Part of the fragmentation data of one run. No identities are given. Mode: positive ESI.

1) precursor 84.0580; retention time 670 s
56.0502, 42
72.0729, 6
84.0562, 100

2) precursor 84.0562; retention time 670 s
56.0502, 59
57.0342, 5
74.0834, 6
84.0562, 100

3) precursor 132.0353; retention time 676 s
78.9995, 20
79.0186, 7
79.9974, 13
88.0048, 100
89.0025, 76
97.0100, 16
98.0078, 9
112.0184, 8
115.9645, 17
117.9599, 7

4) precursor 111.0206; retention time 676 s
56.9655, 3
78.9996, 27
88.0048, 100
97.0100, 8

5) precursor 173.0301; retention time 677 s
99.0038, 6
104.0092, 7
122.0196, 36
128.9511, 4
130.9668, 5
132.0038, 35
148.9772, 7
149.9809, 5
150.0144, 100
173.0302, 9

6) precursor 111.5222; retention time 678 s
56.9654, 4
78.9996, 25
79.9973, 13
80.0349, 3
88.0049, 100
89.0026, 67
97.0100, 16
98.0080, 7

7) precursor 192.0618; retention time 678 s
82.0144, 7
86.9932, 5
96.9957, 5
100.0248, 10
110.0091, 27
123.9647, 7
128.0195, 100
146.0300, 13
151.0354, 16
169.0347, 3

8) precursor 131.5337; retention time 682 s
69.9942, 3
78.9996, 28
79.0184, 6
88.0048, 100
89.9406, 3
97.0100, 10
100.0145, 4
100.9531, 3
111.0205, 4
115.9645, 15

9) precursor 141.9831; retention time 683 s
53.0779, 3
59.9310, 13
70.0783, 3
82.0105, 3
100.9572, 4
118.9677, 100
128.9634, 4
141.9834, 13

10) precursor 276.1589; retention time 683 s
181.9167, 21
190.8727, 12
196.9203, 11
208.8830, 31
211.9274, 100
226.8936, 15
229.9377, 25
231.1014, 17
234.9429, 24
252.8727, 29

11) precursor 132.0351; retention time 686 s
78.9996, 17
79.9973, 10
88.0048, 100
89.0026, 74
97.0100, 13
98.0078, 12
111.0206, 6
112.0184, 8
115.9645, 15
117.9599, 10

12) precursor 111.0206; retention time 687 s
78.9996, 29
88.0048, 100
91.0067, 2
97.0101, 8

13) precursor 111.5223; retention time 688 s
78.9996, 27
79.9973, 16
88.0049, 100
89.0026, 54
91.0064, 2
97.0101, 10
98.0078, 7
100.0145, 2

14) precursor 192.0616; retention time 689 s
72.0451, 4
82.0144, 7
86.9933, 4
96.9957, 4
100.0249, 7
110.0091, 33
123.9645, 10
128.0195, 100
146.0300, 11
151.0354, 18

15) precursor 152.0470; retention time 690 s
78.9995, 22
79.0184, 11
88.0048, 100
91.0091, 3
97.0100, 13
100.0144, 7
111.0206, 42
115.9644, 11
133.9749, 7
138.9801, 9

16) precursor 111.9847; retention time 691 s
79.9973, 25
88.0048, 7
89.0026, 100
98.0079, 12

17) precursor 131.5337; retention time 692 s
60.0449, 2
78.9995, 27
88.0048, 100
97.0100, 14
100.0143, 5
107.9116, 3
111.0204, 6
115.9644, 20
116.9723, 4
122.1574, 2

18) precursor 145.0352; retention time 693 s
62.9298, 13
84.8989, 3
93.0368, 3
94.0508, 3
103.9560, 14
104.0091, 3
121.9665, 100
122.0195, 62
131.9618, 4
145.0354, 8

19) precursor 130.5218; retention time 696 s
67.9356, 21
76.0022, 59
85.0075, 100
88.0102, 23
89.9403, 45
93.0370, 18
97.0081, 24
107.9508, 32
108.0231, 39
126.9723, 81

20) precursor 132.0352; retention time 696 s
78.9996, 18
79.0184, 7
79.9974, 11
88.0048, 100
89.0026, 66
97.0102, 14
98.0077, 11
100.0144, 4
115.9644, 12
117.9598, 8

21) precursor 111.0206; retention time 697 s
56.9655, 2
78.9996, 41
88.0049, 100
97.0100, 12

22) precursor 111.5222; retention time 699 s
56.9655, 3
78.9996, 25
79.9974, 15
88.0048, 100
89.0025, 57
97.0100, 12
98.0078, 8

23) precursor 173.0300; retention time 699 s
99.0038, 6
104.0093, 6
122.0196, 40
128.9510, 7
130.9667, 7
132.0038, 37
148.9773, 11
149.9798, 6
150.0144, 100
173.0302, 9

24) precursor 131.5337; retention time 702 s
64.0539, 3
76.8743, 3
78.9996, 34
88.0049, 100
97.0101, 15
106.9951, 3
111.0206, 5
115.9642, 15
116.9721, 4

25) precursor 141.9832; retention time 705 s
59.9309, 8
60.0859, 3
63.0017, 3
86.9089, 3
100.9573, 12
118.1282, 3
118.9676, 100
141.9835, 10

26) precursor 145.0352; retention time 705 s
62.9297, 15
93.0372, 4
99.8511, 2
103.9560, 10
121.9665, 100
122.0195, 40
131.9621, 3
131.9940, 2
133.1019, 3
145.0353, 6

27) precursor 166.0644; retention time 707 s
69.9379, 6
84.0119, 34
98.9152, 6
102.0223, 97
115.9644, 18
120.0330, 26
124.9566, 6
125.0380, 13
142.9670, 100
143.0484, 9

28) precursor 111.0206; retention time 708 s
78.9995, 35
88.0048, 100
97.0099, 9

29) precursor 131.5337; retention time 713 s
78.9996, 27
88.0049, 100
90.0106, 2
91.0091, 2
97.0101, 12
111.0207, 3
115.9645, 14

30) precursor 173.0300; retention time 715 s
122.0195, 38
128.9510, 7
130.9666, 8
131.9674, 5
132.0038, 30
148.9771, 10
149.9405, 6
149.9797, 7
150.0144, 100
173.0303, 8

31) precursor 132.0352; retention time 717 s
78.9995, 15
79.9973, 14
88.0049, 100
89.0025, 81
97.0101, 11
98.0077, 10
100.0144, 7
111.0206, 7
115.9645, 15
117.9598, 8

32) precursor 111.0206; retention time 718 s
56.9656, 4
77.9995, 5
78.9996, 33
88.0048, 100
90.0033, 2
97.0100, 9
99.0788, 2

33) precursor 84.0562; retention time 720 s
56.0502, 83
84.0562, 100

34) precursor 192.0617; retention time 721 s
82.0145, 7
96.9960, 5
100.0248, 8
110.0091, 34
123.9646, 7
128.0196, 100
146.0300, 10
151.0354, 17
160.0824, 4
169.0348, 5

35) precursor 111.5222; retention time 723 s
56.9655, 2
78.9996, 17
79.0183, 3
79.9973, 12
88.0048, 100
89.0025, 59
91.0063, 3
97.0101, 8
98.0076, 6
100.0145, 2

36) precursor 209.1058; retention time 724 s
72.0451, 52
84.9603, 11
96.9957, 10
117.9599, 13
120.0479, 29
138.0583, 22
164.0737, 8
173.0742, 55
191.0847, 24
192.0688, 100

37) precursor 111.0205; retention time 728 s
78.9995, 25
87.0045, 3
88.0048, 100
92.9487, 2
97.0098, 10

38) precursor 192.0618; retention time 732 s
82.0145, 7
86.9934, 4
96.9957, 5
100.0248, 7
110.0091, 33
123.9646, 8
128.0195, 100
146.0302, 8
151.0355, 17
169.0351, 4

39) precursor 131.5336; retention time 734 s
78.9995, 26
79.0186, 3
88.0048, 100
97.0100, 13
100.0143, 6
109.0677, 3
111.0204, 4
115.9644, 19
116.9722, 4

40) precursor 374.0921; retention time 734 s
250.0286, 5
268.0391, 33
274.0525, 19
295.0264, 6
300.0316, 6
318.0422, 7
328.0609, 5
333.0656, 100
351.0764, 27
374.0915, 13

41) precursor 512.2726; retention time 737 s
166.9460, 12
194.9409, 79
212.9509, 32
216.0078, 12
217.9569, 100
233.9996, 7
235.9671, 16
258.9829, 15
390.9962, 7
445.5261, 7

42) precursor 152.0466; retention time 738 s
78.9996, 23
79.0185, 8
88.0048, 100
91.0092, 4
97.0101, 13
100.0144, 8
111.0206, 49
115.9644, 12
133.9748, 8
138.9801, 8

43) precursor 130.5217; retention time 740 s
76.0022, 32
77.9995, 12
85.0075, 100
87.0045, 12
89.9402, 15
97.0168, 12
107.9506, 13
108.0231, 60
126.9724, 61
128.9642, 14

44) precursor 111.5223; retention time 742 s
56.9655, 3
78.9996, 23
79.0183, 4
79.9973, 15
88.0048, 100
89.0025, 78
91.0062, 2
97.0100, 9
98.0076, 7
100.0145, 3

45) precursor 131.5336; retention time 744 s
78.9995, 23
79.0184, 6
88.0048, 100
97.0101, 11
99.9264, 3
111.0205, 7
115.9643, 10
116.9724, 3
119.0619, 2

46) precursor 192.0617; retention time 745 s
72.0449, 5
82.0144, 7
96.9957, 6
100.0248, 7
110.0090, 30
123.9645, 9
128.0195, 100
146.0299, 12
151.0354, 15
169.0344, 5

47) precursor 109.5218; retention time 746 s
68.9941, 3
72.9377, 2
77.0016, 4
77.9994, 100
86.0070, 2
87.0046, 86
89.0089, 3

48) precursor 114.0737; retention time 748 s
62.0245, 42
71.0298, 100
72.9377, 9
73.0474, 17
80.0350, 4
81.9964, 39
90.9482, 5
91.0015, 32
91.0579, 19
96.0813, 5

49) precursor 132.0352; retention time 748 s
78.9996, 16
79.9972, 16
88.0048, 100
89.0025, 76
97.0100, 10
98.0076, 8
100.0143, 5
111.0206, 7
115.9644, 14
117.9598, 9

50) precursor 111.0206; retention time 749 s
72.0229, 2
77.9994, 3
78.9996, 32
88.0048, 100
97.0099, 8

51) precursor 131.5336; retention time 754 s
56.0535, 2
59.9033, 2
78.9996, 34
88.0048, 100
97.0101, 8
111.0204, 4
115.9644, 18
116.9724, 3
123.8995, 2

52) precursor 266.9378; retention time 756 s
174.9008, 7
184.8851, 10
185.1287, 26
194.1339, 100
202.8956, 29
203.1390, 82
212.1442, 12
220.9062, 50
226.1553, 8
243.9227, 9

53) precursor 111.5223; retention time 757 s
78.9996, 28
79.9974, 17
88.0048, 100
89.0025, 60
97.0101, 6
98.0078, 6

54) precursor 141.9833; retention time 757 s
52.9993, 2
55.9283, 3
59.9119, 3
59.9309, 4
100.9573, 12
113.9496, 3
118.9677, 100
141.9834, 14

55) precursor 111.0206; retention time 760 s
56.9655, 3
78.9996, 36
88.0049, 100
97.0100, 7

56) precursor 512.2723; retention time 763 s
166.9459, 8
176.9303, 13
194.9407, 87
212.9509, 24
217.9566, 100
219.8282, 6
234.0009, 5
235.9668, 12
258.9829, 7
415.1945, 5

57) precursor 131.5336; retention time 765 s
78.9996, 28
79.0184, 4
88.0049, 100
91.0092, 4
95.9116, 2
97.0099, 8
100.0143, 3
111.0212, 3
115.9643, 17
116.9720, 4

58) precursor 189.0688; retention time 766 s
69.0454, 20
96.9956, 10
113.9639, 13
118.9495, 9
119.9573, 11
120.9653, 9
121.9731, 31
147.9518, 10
165.9624, 10
189.0690, 100

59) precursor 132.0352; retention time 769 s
78.9997, 16
79.9973, 15
88.0048, 100
89.0025, 72
97.0101, 13
98.0078, 10
111.0208, 7
112.0185, 6
115.9643, 17
117.9599, 11

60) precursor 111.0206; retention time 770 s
77.9993, 5
78.9996, 34
79.9128, 3
88.0048, 100
97.0102, 9

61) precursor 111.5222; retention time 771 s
56.9656, 4
78.9996, 26
79.0185, 4
79.9973, 21
88.0048, 100
89.0025, 70
91.0065, 3
97.0099, 10
98.0077, 8
100.0116, 2

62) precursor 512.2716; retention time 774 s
90.9654, 4
166.9455, 14
194.9408, 100
212.9515, 31
216.0003, 12
216.0128, 5
217.9568, 88
219.9851, 5
235.9670, 15
258.9825, 10

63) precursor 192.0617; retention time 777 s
68.9828, 5
72.0450, 5
82.0144, 8
96.9957, 8
100.0248, 9
110.0091, 34
123.9648, 9
128.0195, 100
146.0299, 12
151.0354, 17

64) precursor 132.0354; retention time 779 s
78.9996, 18
79.9973, 14
88.0048, 100
89.0025, 70
97.0100, 11
98.0077, 8
100.0144, 8
112.0181, 9
115.9644, 19
117.9595, 9

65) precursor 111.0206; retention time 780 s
65.9813, 3
69.9942, 8
77.9993, 4
78.9996, 59
83.9973, 5
88.0048, 100
97.0100, 7

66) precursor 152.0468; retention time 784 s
78.9995, 20
79.0185, 7
88.0048, 100
91.0092, 4
97.0100, 13
100.0144, 8
111.0206, 55
115.9644, 12
133.9748, 8
138.9801, 9

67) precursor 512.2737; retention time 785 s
166.9457, 8
194.9408, 88
212.9511, 29
216.0061, 13
217.9569, 100
219.9845, 7
234.0006, 6
235.9672, 18
258.9836, 7
415.1942, 8

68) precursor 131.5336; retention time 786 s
69.8815, 3
69.9942, 4
78.9995, 31
86.9572, 3
88.0048, 100
97.0100, 6
98.9146, 3
111.0204, 6
115.9643, 13

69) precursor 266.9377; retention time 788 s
184.8851, 6
185.1288, 22
194.1339, 100
202.8955, 19
203.1391, 99
212.1445, 12
220.9061, 34
226.1547, 7
238.9166, 6
243.9228, 6

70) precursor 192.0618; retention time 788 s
82.0143, 8
96.9957, 6
100.0247, 6
110.0091, 29
123.9645, 8
128.0195, 100
146.0298, 12
150.0219, 4
151.0354, 17
169.0348, 5

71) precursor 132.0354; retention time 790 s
78.9996, 20
79.9973, 18
88.0048, 100
89.0025, 70
97.0102, 13
100.0143, 8
111.0206, 9
112.0184, 6
115.9644, 15
117.9597, 10

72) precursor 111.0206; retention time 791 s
56.9653, 3
77.9994, 6
78.9996, 33
88.0048, 100
97.0100, 8

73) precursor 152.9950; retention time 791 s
79.9973, 24
88.0048, 16
89.0025, 100
98.0078, 13
100.0145, 14
101.0123, 8
112.0184, 51
117.9598, 13
135.9702, 8
140.9756, 9

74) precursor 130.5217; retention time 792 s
67.9355, 17
76.0022, 25
77.9994, 23
83.9300, 10
85.0075, 100
87.0046, 25
97.0154, 16
108.0233, 52
113.9641, 11
126.9723, 74

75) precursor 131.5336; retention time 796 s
69.9943, 4
78.9995, 29
79.0185, 4
82.0336, 2
88.0048, 100
97.0099, 11
98.1319, 3
111.0208, 5
115.9643, 19
116.9721, 4

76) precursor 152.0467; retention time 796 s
69.9942, 4
78.9995, 18
79.0185, 6
88.0048, 100
97.0100, 14
100.0144, 7
111.0206, 53
115.9644, 12
133.9748, 8
138.9801, 9

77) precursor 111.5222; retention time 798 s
78.9995, 21
79.0186, 4
79.9973, 16
88.0048, 100
89.0025, 64
97.0100, 9
98.0077, 6

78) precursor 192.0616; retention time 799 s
82.0144, 5
96.9958, 6
100.0248, 8
110.0091, 33
123.9647, 10
128.0196, 100
146.0300, 13
150.0218, 5
151.0354, 16
169.0349, 4

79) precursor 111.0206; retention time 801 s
78.9996, 42
87.0046, 3
88.0048, 100
97.0099, 10

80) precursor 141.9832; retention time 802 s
59.9309, 12
100.9571, 7
118.9676, 100
141.9832, 17

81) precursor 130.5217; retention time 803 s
67.9355, 16
76.0022, 33
77.9995, 31
85.0075, 100
87.0046, 30
97.0154, 21
105.8538, 9
108.0233, 67
112.0744, 8
126.9723, 71

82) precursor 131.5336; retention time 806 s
69.0504, 2
69.9941, 2
78.9996, 34
88.0048, 100
97.0100, 8
100.0141, 2
111.0204, 6
115.9644, 20
116.9721, 4

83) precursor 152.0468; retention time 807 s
69.9942, 4
78.9995, 23
79.0185, 7
88.0048, 100
97.0100, 12
100.0143, 8
111.0206, 54
115.9643, 13
133.9747, 9
138.9801, 9

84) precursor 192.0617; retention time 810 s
72.0450, 5
82.0145, 8
96.9957, 8
100.0249, 7
110.0091, 31
123.9646, 9
128.0195, 100
146.0300, 10
151.0354, 18
169.0349, 5

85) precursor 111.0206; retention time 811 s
78.9995, 35
87.0047, 3
88.0048, 100
97.0101, 9

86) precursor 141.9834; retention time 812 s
59.9309, 10
100.9572, 11
111.1230, 3
118.9676, 100
141.9834, 16

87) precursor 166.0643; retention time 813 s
83.9303, 5
84.0120, 12
102.0224, 31
115.9643, 9
120.0327, 7
120.0814, 3
124.9566, 7
125.0382, 7
138.9567, 3
142.9670, 100

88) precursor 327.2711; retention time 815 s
71.9572, 5
71.9713, 6
77.0060, 63
95.0164, 86
98.9846, 7
231.7921, 6
262.8949, 9
263.1485, 9
263.9052, 8
327.2715, 100

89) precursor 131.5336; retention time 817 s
78.9995, 39
82.0851, 3
88.0048, 100
97.0101, 14
111.0205, 6
115.9645, 15

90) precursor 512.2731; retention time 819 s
166.9458, 11
176.9301, 6
194.9407, 100
212.9512, 26
217.9567, 92
219.9853, 6
234.0005, 9
235.9678, 14
258.9835, 11
415.1971, 5

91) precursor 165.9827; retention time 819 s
83.9303, 3
84.0119, 17
102.0224, 40
115.9644, 7
120.0328, 9
121.9871, 4
124.9569, 4
125.0380, 8
142.9670, 100
165.9829, 14

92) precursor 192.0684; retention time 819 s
72.0450, 5
82.0143, 6
96.9956, 7
100.0249, 6
110.0090, 29
123.9644, 8
128.0195, 100
146.0298, 12
151.0353, 20
192.0688, 34

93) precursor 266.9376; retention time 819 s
83.0862, 3
95.0860, 2
185.1285, 24
194.1339, 100
202.8955, 12
203.1390, 85
212.1441, 10
220.9062, 20
226.1553, 9
243.9221, 6

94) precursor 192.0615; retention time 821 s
72.0451, 5
82.0143, 6
96.9956, 9
100.0248, 7
110.0091, 33
123.9647, 9
128.0195, 100
146.0299, 13
150.0217, 5
151.0353, 14

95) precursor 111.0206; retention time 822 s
52.1837, 3
54.5158, 3
67.5106, 3
78.9996, 43
79.4986, 9
88.0048, 100
88.5037, 6
90.5079, 3
97.0099, 6
99.5127, 9

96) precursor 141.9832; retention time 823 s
54.9342, 3
59.9310, 12
93.9367, 3
100.9572, 10
111.9805, 3
118.9676, 100
139.8395, 2
141.9833, 14

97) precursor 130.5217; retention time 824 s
67.9354, 11
76.0022, 22
77.9994, 20
85.0074, 100
87.0046, 37
93.0369, 10
106.9874, 9
108.0232, 79
113.9638, 10
126.9721, 71

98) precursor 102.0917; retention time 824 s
56.9655, 28
60.0451, 100
70.0131, 17
79.0184, 9
102.0914, 6

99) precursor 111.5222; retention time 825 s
61.9754, 2
78.9995, 29
79.9973, 19
88.0048, 100
89.0026, 72
91.0064, 4
97.0102, 6
98.0078, 8
100.0116, 3
104.9345, 3

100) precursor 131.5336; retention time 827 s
69.9945, 3
78.9996, 37
88.0048, 100
97.0101, 11
100.0143, 3
111.0207, 7
115.9644, 11
116.9719, 3

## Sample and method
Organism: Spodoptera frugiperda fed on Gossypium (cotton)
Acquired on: Q Exactive
Preparation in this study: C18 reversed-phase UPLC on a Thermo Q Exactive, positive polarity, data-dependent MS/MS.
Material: larval midgut content
Method: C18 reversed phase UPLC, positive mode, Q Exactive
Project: Massive Cotton pos gutcontent faeces
